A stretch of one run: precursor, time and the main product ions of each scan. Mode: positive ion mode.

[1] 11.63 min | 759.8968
344.739 3
373.261 3
431.307 7
447.321 3
467.335 3
489.358 5
489.868 3
496.353 4
518.374 6
518.875 3
547.389 3
554.392 4
554.420 4
759.894 100

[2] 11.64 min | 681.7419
343.242 44
374.247 19
432.797 23
526.368 24
548.388 18
620.952 18
641.479 23
654.459 21
662.653 18
677.670 21
677.931 18
678.167 19
678.486 22
681.743 100

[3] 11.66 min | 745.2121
117.096 9
175.142 4
248.179 6
389.263 4
438.311 6
447.310 5
525.378 8
526.371 4
621.460 4
679.487 4
725.525 25
725.857 24
726.200 8
745.210 100

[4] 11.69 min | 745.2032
380.257 5
438.297 6
438.810 4
467.325 5
496.848 6
505.358 4
554.389 5
612.929 5
725.518 10
725.861 6
726.184 4
729.494 4
739.530 4
745.205 100

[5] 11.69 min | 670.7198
158.097 12
205.107 12
213.023 14
328.218 12
409.252 14
454.197 13
494.666 12
497.832 13
512.348 12
656.198 12
666.970 18
667.432 22
668.431 20
670.719 100

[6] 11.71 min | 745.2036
389.263 5
409.779 3
438.302 4
447.305 3
467.825 3
496.350 3
505.352 4
525.367 3
679.487 3
725.516 3
725.853 2
726.191 3
737.524 3
745.204 100

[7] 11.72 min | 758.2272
179.123 69
389.264 77
431.284 68
438.808 68
460.327 86
467.318 89
489.336 100
518.362 69
525.870 58
526.867 57
548.394 64
576.900 58
621.455 62
706.500 60

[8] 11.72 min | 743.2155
186.128 66
380.257 100
389.262 57
409.783 59
438.806 53
447.309 82
467.320 70
467.830 54
505.354 50
554.391 73
641.945 53
737.521 60
740.200 62
740.869 55

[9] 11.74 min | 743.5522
273.194 69
351.234 54
380.263 81
409.281 54
447.306 55
467.324 100
467.838 52
496.351 58
497.348 77
505.357 78
554.888 53
621.449 54
737.523 92
740.254 64

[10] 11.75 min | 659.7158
144.080 33
165.101 35
201.970 33
255.063 36
259.816 32
415.274 35
469.314 36
490.831 54
511.846 40
513.825 32
605.397 39
623.437 36
640.141 39
659.714 100

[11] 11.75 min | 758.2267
179.123 73
313.209 88
373.254 80
380.760 69
431.790 72
438.299 70
467.820 67
489.340 84
547.379 78
554.386 100
576.407 79
621.434 68
679.486 85
754.252 68

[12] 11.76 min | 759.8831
179.118 2
376.256 2
409.274 2
431.289 2
431.799 2
438.309 5
460.317 4
489.343 2
489.855 2
491.344 3
496.347 2
518.369 3
607.433 2
759.883 100

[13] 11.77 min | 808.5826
177.161 6
291.864 7
461.293 6
533.366 8
591.905 8
682.215 7
744.882 9
759.550 7
759.880 23
760.217 30
760.551 7
765.672 8
804.505 8
808.583 100

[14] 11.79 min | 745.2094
322.219 2
380.764 2
409.282 2
438.306 4
438.805 3
467.330 2
467.828 2
496.851 2
505.357 2
506.359 2
563.403 2
661.478 2
737.534 2
745.210 100

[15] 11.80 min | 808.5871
387.260 7
402.763 7
446.302 8
447.307 9
489.844 6
496.351 9
554.392 10
744.864 10
759.553 11
759.875 22
760.216 13
760.560 12
763.904 7
808.583 100

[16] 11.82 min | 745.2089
117.095 2
380.261 2
389.269 2
409.280 4
438.305 3
447.312 3
467.325 3
496.350 2
496.852 2
505.353 2
525.372 2
554.388 2
554.897 2
745.210 100

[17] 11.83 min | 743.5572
157.108 59
175.138 49
186.129 51
380.260 58
389.263 74
409.281 100
409.784 70
438.309 98
447.312 67
467.832 65
496.350 60
525.375 96
621.442 50
737.534 66

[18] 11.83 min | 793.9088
143.088 7
175.138 8
223.825 8
386.286 8
424.787 8
496.864 12
744.871 38
745.208 40
745.542 39
745.876 21
746.216 17
746.532 15
774.243 8
793.908 100

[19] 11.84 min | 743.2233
117.095 44
389.267 39
409.285 38
438.305 100
447.311 48
467.328 80
467.830 59
496.352 58
505.357 43
525.377 44
554.398 45
679.488 58
737.536 45
740.534 39

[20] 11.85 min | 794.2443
395.761 10
438.304 10
453.308 9
525.380 8
613.450 14
726.199 10
738.627 8
744.874 14
745.206 30
745.543 38
745.869 19
746.205 11
764.058 9
794.244 100

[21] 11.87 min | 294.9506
98.963 9
105.078 12
115.969 100
117.964 53
119.959 14
133.979 18
135.971 17
158.971 14
185.973 10
194.135 11
201.049 9
211.961 9
213.948 11
229.961 15

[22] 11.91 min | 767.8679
186.104 12
381.249 11
643.186 10
744.868 100
744.949 13
745.204 82
745.541 52
745.870 56
746.205 32
764.216 21
764.550 16
764.879 16
764.926 24
765.217 14

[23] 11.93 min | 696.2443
103.077 17
144.079 18
158.969 22
255.066 21
383.921 24
392.228 18
441.306 18
556.442 19
599.925 18
660.960 19
692.285 21
692.823 17
693.237 20
696.239 100

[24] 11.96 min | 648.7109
100.089 13
343.256 14
409.287 13
438.306 22
439.137 12
445.655 13
459.306 15
524.354 16
532.713 16
562.908 18
577.902 20
578.399 13
612.438 14
648.713 100

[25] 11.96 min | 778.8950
161.123 6
175.138 8
215.158 7
401.773 6
431.297 6
450.803 6
460.819 10
547.372 9
583.387 6
695.992 7
737.523 8
759.546 7
760.571 6
778.897 100

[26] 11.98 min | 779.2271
186.125 5
327.228 5
408.286 4
409.281 7
433.294 5
489.336 7
525.856 5
549.378 5
670.477 6
679.501 5
723.525 7
754.566 5
776.798 6
779.230 100

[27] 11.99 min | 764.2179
90.980 8
221.011 13
371.245 10
438.301 10
487.337 7
495.848 11
496.352 8
554.884 10
718.246 9
728.523 11
744.874 15
745.207 13
760.221 7
764.219 100

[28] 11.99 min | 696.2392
221.013 18
264.022 18
359.238 18
377.157 17
453.315 16
455.979 18
475.312 16
490.320 20
504.353 18
576.394 21
583.914 16
623.776 16
685.489 17
696.241 100

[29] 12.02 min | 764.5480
255.073 8
380.255 9
380.753 10
467.318 12
496.344 17
525.368 11
554.894 11
679.479 8
738.535 8
744.868 12
745.214 8
745.536 8
745.874 10
764.548 100

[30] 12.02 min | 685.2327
89.062 26
153.106 27
201.138 38
315.201 38
343.230 41
417.271 41
432.797 26
440.289 27
469.788 27
497.349 26
563.387 35
665.574 27
670.728 42
685.229 100

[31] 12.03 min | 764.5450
157.127 5
380.249 6
409.273 5
429.303 5
438.804 5
467.324 9
525.363 4
554.900 5
670.461 5
670.971 4
744.861 8
745.199 7
745.542 5
764.548 100

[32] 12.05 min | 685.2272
203.143 17
312.204 17
315.204 29
387.248 21
394.759 18
415.946 18
436.287 19
454.295 23
469.807 19
484.335 18
485.009 23
656.314 21
682.784 19
685.226 100

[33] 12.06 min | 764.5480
117.094 4
371.253 4
400.268 3
409.279 3
410.283 3
438.298 4
447.304 3
467.322 3
496.348 5
496.846 5
641.456 4
679.468 4
745.196 3
764.547 100

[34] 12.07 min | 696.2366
221.009 29
379.264 19
393.283 19
452.239 20
461.297 19
481.326 17
518.338 18
592.406 18
604.416 17
621.404 17
659.709 21
659.953 19
664.447 21
696.240 100

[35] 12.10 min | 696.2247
157.107 14
221.003 20
346.213 14
409.267 15
423.282 15
438.294 23
455.306 14
467.326 15
497.332 19
518.340 14
654.467 14
662.430 14
672.440 18
696.223 100

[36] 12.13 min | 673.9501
305.162 25
373.229 24
402.243 30
419.260 23
431.268 26
453.295 22
454.271 28
496.327 22
540.383 28
569.380 26
576.884 32
613.728 22
670.684 21
673.954 100

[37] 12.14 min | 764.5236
313.196 3
380.248 2
409.264 3
438.284 5
447.289 3
467.311 3
467.805 3
495.314 3
496.330 5
525.348 5
583.392 4
679.458 2
737.499 3
764.522 100

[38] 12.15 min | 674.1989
158.965 9
251.009 8
308.688 8
353.148 10
387.094 8
425.757 8
519.332 8
524.008 9
555.846 8
569.379 10
578.365 8
655.947 8
671.258 9
674.198 100

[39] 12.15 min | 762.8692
186.125 93
371.238 81
380.243 62
409.268 69
438.286 60
438.784 71
447.291 81
467.305 100
467.821 55
496.323 96
496.827 84
505.337 59
525.346 78
679.452 83

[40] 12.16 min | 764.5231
321.202 2
351.226 3
380.248 2
438.286 6
438.793 3
467.309 4
496.332 4
525.853 5
554.371 3
554.871 2
621.415 4
679.463 3
737.496 3
764.525 100

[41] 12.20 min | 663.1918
151.086 21
158.964 56
186.126 24
200.978 23
246.145 21
255.056 48
374.221 24
511.371 22
536.363 23
641.915 25
643.528 22
643.930 24
661.444 22
663.197 100

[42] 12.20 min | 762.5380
186.124 88
342.222 68
380.245 66
389.250 61
409.263 100
409.762 66
438.285 63
447.293 75
467.312 52
467.810 56
496.329 92
505.338 47
525.354 63
525.850 48

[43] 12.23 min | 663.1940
90.977 23
162.994 21
179.115 21
255.058 28
266.174 23
329.245 25
371.737 34
373.236 32
482.803 21
511.352 25
569.879 22
576.688 22
648.590 23
663.189 100

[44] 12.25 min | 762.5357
380.246 35
409.261 72
409.763 47
438.285 43
448.290 38
467.304 37
496.328 49
505.337 37
525.351 38
554.374 64
679.461 33
680.469 31
721.724 32
737.506 100

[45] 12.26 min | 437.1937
135.002 23
162.995 21
170.998 23
184.886 16
224.994 17
226.948 18
231.097 15
255.059 14
271.128 15
273.061 19
304.116 15
323.207 15
435.324 16
437.192 100

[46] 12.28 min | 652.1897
256.154 66
315.194 75
334.207 66
350.218 77
417.065 68
426.948 73
467.310 66
483.997 70
515.051 72
582.427 80
623.405 70
633.471 69
642.439 77
649.438 100

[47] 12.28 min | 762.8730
117.090 42
175.134 48
186.125 65
351.723 45
409.258 62
438.288 90
467.306 100
467.812 55
496.334 79
496.828 48
525.353 70
555.374 59
583.388 60
612.407 50

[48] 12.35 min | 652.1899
186.126 16
293.186 14
323.194 13
373.244 14
385.188 13
526.344 21
542.019 14
576.890 14
592.339 16
613.410 13
649.436 14
649.930 13
650.421 13
652.190 100

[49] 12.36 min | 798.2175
99.082 19
268.062 18
313.190 18
380.241 23
409.782 16
427.323 18
431.282 17
438.307 20
452.847 18
467.298 17
699.462 16
779.212 17
795.859 19
798.212 100

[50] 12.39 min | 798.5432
186.119 17
323.087 17
389.010 18
402.249 18
460.293 33
525.356 20
547.362 17
547.863 17
612.415 18
691.965 19
719.505 27
739.992 19
792.628 28
798.549 100

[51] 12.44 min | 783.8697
175.135 6
322.700 7
371.243 6
373.229 6
389.256 13
408.253 11
409.266 7
409.765 10
438.286 13
496.324 12
496.839 8
545.369 8
780.214 7
783.870 100

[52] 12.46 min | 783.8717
117.115 6
331.205 6
438.793 8
467.306 7
496.321 12
525.347 8
563.373 7
612.394 7
679.471 6
690.995 6
698.477 6
738.495 7
764.211 7
783.872 100

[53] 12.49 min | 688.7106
402.251 12
403.265 12
412.253 11
455.296 11
466.311 12
470.970 11
497.338 13
504.329 12
518.690 12
628.415 11
642.413 14
663.424 12
685.192 11
688.706 100

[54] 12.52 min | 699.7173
158.967 22
221.007 18
294.932 32
329.238 23
354.990 18
377.232 25
397.232 18
418.745 20
424.288 19
452.272 18
494.653 22
570.379 19
666.695 20
699.721 100

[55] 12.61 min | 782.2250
322.205 90
351.221 81
438.297 80
447.296 97
467.819 88
497.842 65
505.334 76
525.349 68
525.848 100
583.403 68
679.452 90
690.350 66
745.985 66
749.132 67

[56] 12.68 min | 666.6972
108.088 78
158.963 100
208.022 69
244.172 78
261.099 69
277.222 73
348.267 83
379.732 73
398.134 74
421.290 97
453.279 76
497.345 72
652.413 82
655.433 70

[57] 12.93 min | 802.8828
90.980 17
101.099 16
273.175 17
286.856 16
371.242 15
408.754 15
409.263 21
439.291 18
467.798 20
515.147 17
779.500 15
783.502 18
795.528 15
802.874 100

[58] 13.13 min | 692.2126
190.908 26
278.980 26
315.188 27
345.214 47
409.267 29
432.264 29
498.680 31
505.337 30
523.250 27
533.353 27
547.347 27
548.378 27
644.492 30
692.217 100

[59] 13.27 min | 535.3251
140.038 12
162.998 16
184.973 12
233.088 12
255.065 12
273.144 13
302.217 11
303.009 11
336.801 19
355.189 11
371.214 14
399.176 11
416.807 14
535.328 100

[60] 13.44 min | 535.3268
90.974 12
111.044 14
162.997 18
201.047 11
231.098 12
283.090 13
301.214 17
309.162 13
370.139 13
395.978 12
397.812 12
427.415 12
471.158 13
535.324 100

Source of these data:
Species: Mus musculus
MS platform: maXis
Time: day of treatment: d7
Method: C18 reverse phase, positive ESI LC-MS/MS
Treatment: 2FL in drinking water
Material: feces
Treatment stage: Treatment
